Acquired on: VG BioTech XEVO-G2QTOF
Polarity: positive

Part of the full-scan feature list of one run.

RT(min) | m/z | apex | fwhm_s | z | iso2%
0.69 | 146.166 | 1.7e3 | 2 | - | -
0.71 | 156.014 | 1.6e3 | 4 | - | -
0.71 | 130.018 | 1.2e3 | 3 | - | -
0.71 | 114.988 | 2.1e3 | 3 | - | -
0.72 | 182.963 | 1.5e3 | 2 | - | -
0.72 | 201.974 | 1.1e3 | 2 | - | -
0.72 | 128.019 | 6.8e3 | 4 | - | -
0.72 | 111.010 | 1.9e3 | 3 | - | -
0.72 | 110.009 | 9.6e3 | 4 | - | -
0.72 | 200.973 | 3.5e3 | 3 | - | -
0.72 | 112.007 | 1.8e3 | 3 | 1 | -
0.72 | 129.021 | 1.5e3 | 3 | - | -
0.72 | 149.953 | 1.0e3 | 3 | - | -
0.72 | 202.971 | 1.4e3 | 2 | 1 | -
0.72 | 132.998 | 3.3e3 | 3 | 1 | 19
0.72 | 223.990 | 1.4e3 | 3 | - | -
0.73 | 151.036 | 3.8e3 | 4 | - | -
0.75 | 131.129 | 4.5e3 | 8 | - | -
0.75 | 114.103 | 4.7e3 | 3 | - | -
0.77 | 320.866 | 3.4e3 | 2 | - | -
0.77 | 322.864 | 1.4e3 | 1 | - | -
0.77 | 236.905 | 1.2e3 | 1 | 1 | 22
0.78 | 209.009 | 1.3e3 | 2 | - | -
0.80 | 878.576 | 1.3e3 | 2 | 1 | -
0.80 | 1132.453 | 1.0e3 | 2 | 1 | -
0.80 | 628.693 | 1.7e3 | 1 | - | -
0.80 | 710.652 | 1.6e3 | 2 | - | -
0.80 | 544.730 | 6.2e3 | 3 | - | -
0.80 | 962.533 | 1.2e3 | 2 | 1 | -
0.81 | 880.570 | 1.4e3 | 1 | - | -
0.81 | 1048.489 | 1.3e3 | 2 | - | -
0.81 | 796.604 | 1.2e3 | 1 | - | -
0.81 | 878.561 | 1.2e3 | 1 | - | -
0.81 | 376.807 | 1.1e3 | 3 | - | -
0.81 | 1216.418 | 1.1e3 | 2 | 1 | -
0.81 | 458.770 | 1.4e4 | 3 | - | -
0.81 | 460.768 | 6.5e3 | 3 | 1 | 21
0.81 | 712.648 | 1.1e3 | 2 | - | -
0.81 | 290.848 | 3.9e4 | 3 | 1 | 33
0.81 | 206.886 | 3.6e4 | 3 | 1 | -
0.81 | 626.693 | 1.9e3 | 3 | 1 | -
0.81 | 546.727 | 1.7e3 | 1 | - | -
0.81 | 294.844 | 1.6e3 | 3 | - | -
0.81 | 964.532 | 1.3e3 | 2 | - | -
0.81 | 1046.497 | 9.7e2 | 2 | 1 | -
0.81 | 122.925 | 2.4e4 | 3 | 1 | 17
0.81 | 542.731 | 1.2e4 | 3 | 1 | -
0.81 | 374.809 | 3.0e3 | 3 | - | -
0.81 | 794.616 | 1.9e3 | 2 | - | -
0.82 | 208.885 | 8.8e3 | 3 | - | -
0.82 | 189.160 | 1.5e3 | 5 | - | -
0.82 | 670.838 | 1.3e3 | 1 | - | -
0.82 | 502.916 | 1.0e3 | 1 | - | -
0.82 | 712.657 | 1.3e3 | 1 | - | -
0.82 | 796.619 | 1.2e3 | 1 | - | -
0.82 | 231.989 | 1.1e3 | 3 | - | -
0.82 | 252.036 | 1.4e3 | 1 | - | -
0.82 | 349.883 | 2.4e3 | 2 | - | -
0.82 | 517.806 | 1.1e3 | 1 | - | -
0.82 | 420.952 | 1.0e3 | 2 | - | -
0.82 | 433.846 | 1.0e3 | 1 | - | -
0.83 | 418.954 | 3.1e3 | 2 | - | -
0.83 | 334.993 | 3.0e3 | 2 | 1 | -
0.83 | 252.033 | 1.6e3 | 2 | - | -
0.83 | 601.769 | 1.4e3 | 1 | - | -
0.83 | 292.935 | 3.2e3 | 1 | - | -
0.83 | 265.924 | 2.6e3 | 1 | - | -
0.83 | 376.896 | 1.3e3 | 1 | - | -
0.83 | 380.776 | 9.8e2 | 1 | - | -
0.83 | 253.030 | 3.1e3 | 2 | 1 | -
0.83 | 351.886 | 1.0e3 | 1 | - | -
0.83 | 251.031 | 1.7e4 | 2 | - | -
0.83 | 280.819 | 1.7e3 | 1 | - | -
0.83 | 183.960 | 1.6e3 | 1 | - | -
0.84 | 306.950 | 2.7e3 | 1 | - | -
0.84 | 282.817 | 1.1e3 | 1 | - | -
0.84 | 351.971 | 1.0e3 | 1 | - | -
0.84 | 208.973 | 1.2e4 | 1 | 1 | 17
0.84 | 181.962 | 9.1e3 | 1 | - | -
0.84 | 390.912 | 2.7e3 | 1 | - | -
0.84 | 112.896 | 1.1e3 | 1 | - | -
0.84 | 392.911 | 9.9e2 | 1 | - | -
0.84 | 365.988 | 1.5e3 | 1 | - | -
0.84 | 212.852 | 1.0e4 | 3 | - | -
0.84 | 392.997 | 2.4e3 | 1 | - | -
0.84 | 247.914 | 2.3e3 | 2 | - | -
0.84 | 435.055 | 1.1e3 | 1 | - | -
0.84 | 222.989 | 2.9e4 | 1 | 1 | 16
0.84 | 213.076 | 7.6e3 | 1 | 1 | 10
0.84 | 214.851 | 2.7e3 | 3 | - | -
0.84 | 196.049 | 2.3e3 | 1 | - | -
0.84 | 407.014 | 2.0e3 | 1 | - | -
0.85 | 396.877 | 9.9e2 | 1 | - | -
0.85 | 175.120 | 5.1e4 | 1 | 1 | -
0.85 | 116.071 | 2.4e3 | 1 | 1 | -
0.85 | 348.784 | 1.2e3 | 1 | - | -
0.85 | 158.093 | 4.4e3 | 1 | 1 | -
0.85 | 222.030 | 3.9e3 | 1 | - | -
0.85 | 133.061 | 1.1e3 | 2 | - | -
0.86 | 185.033 | 1.2e4 | 1 | - | -
